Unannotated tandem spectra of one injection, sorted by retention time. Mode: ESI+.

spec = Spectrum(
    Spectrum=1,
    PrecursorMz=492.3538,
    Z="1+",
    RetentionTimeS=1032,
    msms=[(363.4099,0.058),(405.2914,1.000),(460.4878,0.035),(474.2639,0.112),(475.4130,0.049),(483.7387,0.088)]
)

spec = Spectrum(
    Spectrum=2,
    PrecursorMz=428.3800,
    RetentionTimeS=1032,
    msms=[(102.0911,1.000),(106.8945,0.116),(111.0432,0.141),(123.1155,0.185),(129.0542,0.130),(132.1011,0.240),(196.2059,0.211),(271.1538,0.281),(272.1168,0.128),(286.3198,0.101),(298.1631,0.104),(313.1771,0.186),(314.1787,0.861),(316.1820,0.123),(341.1656,0.533),(343.2202,0.370),(372.1731,0.134),(392.3111,0.241)]
)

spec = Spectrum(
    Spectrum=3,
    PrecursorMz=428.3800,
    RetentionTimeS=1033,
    msms=[(185.1229,0.060),(196.1818,0.069),(209.0374,0.105),(269.2366,0.105),(270.2444,0.163),(271.1970,0.173),(288.3192,0.072),(315.2647,0.158),(316.2591,0.267),(318.9756,1.000),(341.0618,0.228),(365.4211,0.044),(370.4377,0.121),(372.2282,0.117),(383.4016,0.372),(396.3050,0.104),(410.4010,0.200),(411.3364,0.271)]
)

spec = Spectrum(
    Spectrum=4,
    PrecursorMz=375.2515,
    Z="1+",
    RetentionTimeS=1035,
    msms=[(259.1436,0.052),(274.1669,0.093),(291.1935,1.000),(318.1807,0.086),(332.2320,0.031),(375.2504,0.998)]
)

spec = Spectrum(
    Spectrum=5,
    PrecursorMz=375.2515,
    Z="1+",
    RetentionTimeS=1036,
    msms=[(217.1031,0.031),(259.1214,0.330),(274.1524,0.706),(290.3034,0.037),(291.2030,1.000),(292.1073,0.083),(301.1330,0.040),(317.2224,0.156),(318.2221,0.217),(330.2521,0.031),(331.2474,0.062),(357.3294,0.098),(375.2497,0.508)]
)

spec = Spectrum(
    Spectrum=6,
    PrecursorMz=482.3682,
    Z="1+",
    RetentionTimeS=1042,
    msms=[(227.1556,0.102),(464.7588,0.101),(465.3799,1.000)]
)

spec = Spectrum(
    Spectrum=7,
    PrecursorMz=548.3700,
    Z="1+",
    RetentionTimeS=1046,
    msms=[(165.1239,0.079),(209.0891,0.083),(235.1275,0.182),(236.1183,0.138),(237.1169,0.077),(254.1783,0.059),(277.2506,0.090),(278.2537,0.183),(279.2079,0.167),(321.3101,0.058),(322.2984,0.093),(323.3034,0.064),(417.3314,0.319),(418.2940,1.000),(419.2814,0.903),(505.3810,0.093),(530.4105,0.450),(531.4498,0.830)]
)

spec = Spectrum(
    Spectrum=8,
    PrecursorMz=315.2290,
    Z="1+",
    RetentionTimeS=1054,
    msms=[(149.1259,0.120),(165.1591,0.150),(195.2088,0.118),(203.1341,0.110),(209.1828,0.080),(217.1472,0.092),(231.1565,0.082),(241.3020,0.122),(245.1310,0.592),(245.8022,0.086),(255.2959,0.129),(257.3199,0.202),(259.1295,0.127),(271.2648,0.124),(273.2293,0.152),(287.2280,0.188),(297.3525,1.000),(298.2750,0.252)]
)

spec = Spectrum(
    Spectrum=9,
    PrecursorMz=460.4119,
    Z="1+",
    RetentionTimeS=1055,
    msms=[(140.1871,0.088),(286.2441,0.041),(322.2641,0.036),(339.3311,0.054),(347.3535,0.049),(348.3398,1.000),(349.4123,0.063),(397.4157,0.038),(400.2352,0.089),(403.2505,0.147),(404.2664,0.840),(405.2313,0.048),(415.3123,0.049),(416.3163,0.036),(425.2889,0.049),(442.4359,0.181),(443.3579,0.251),(445.3701,0.053)]
)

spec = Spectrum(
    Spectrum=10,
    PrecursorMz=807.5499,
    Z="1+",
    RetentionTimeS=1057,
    msms=[(103.0388,0.055),(184.0720,0.089),(255.2313,0.056),(406.2253,0.059),(462.2832,0.101),(479.3158,0.050),(489.2941,0.073),(507.3053,0.143),(545.3561,0.075),(563.3676,0.602),(581.3799,0.165),(591.3636,0.179),(647.4253,1.000),(665.4348,0.181),(675.4180,0.057),(720.4609,0.094),(731.4867,0.088)]
)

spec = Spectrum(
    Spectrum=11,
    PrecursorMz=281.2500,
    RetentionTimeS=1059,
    msms=[(155.1381,0.039),(165.0676,0.031),(169.1807,0.042),(207.2338,0.063),(211.2387,0.030),(225.1658,0.053),(235.2248,0.176),(245.2687,0.185),(246.2952,0.049),(263.2647,1.000),(264.2469,0.133)]
)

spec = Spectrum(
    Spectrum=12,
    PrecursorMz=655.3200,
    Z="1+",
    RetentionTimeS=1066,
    msms=[(147.1163,0.037),(165.0903,0.099),(166.0939,0.052),(175.0148,0.141),(181.0253,0.480),(227.0458,0.166),(231.0776,0.081),(239.0469,0.043),(257.0562,0.087),(283.1083,0.233),(313.1188,0.768),(331.1288,0.053),(369.1816,0.596),(487.1258,0.269),(542.1766,0.074),(543.1877,1.000),(598.2371,0.049),(599.2487,0.373)]
)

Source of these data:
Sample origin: Homo sapiens
Mass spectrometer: LTQ Orbitrap Velos
Preparation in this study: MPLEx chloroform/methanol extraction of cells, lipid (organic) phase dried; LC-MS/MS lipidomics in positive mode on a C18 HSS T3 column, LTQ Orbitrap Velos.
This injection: material: primary lung fibroblasts; time: 12 h; method: lipidomics LC-MS/MS, HSST3 column, positive mode; treatment: icMERS-CoV infection
Data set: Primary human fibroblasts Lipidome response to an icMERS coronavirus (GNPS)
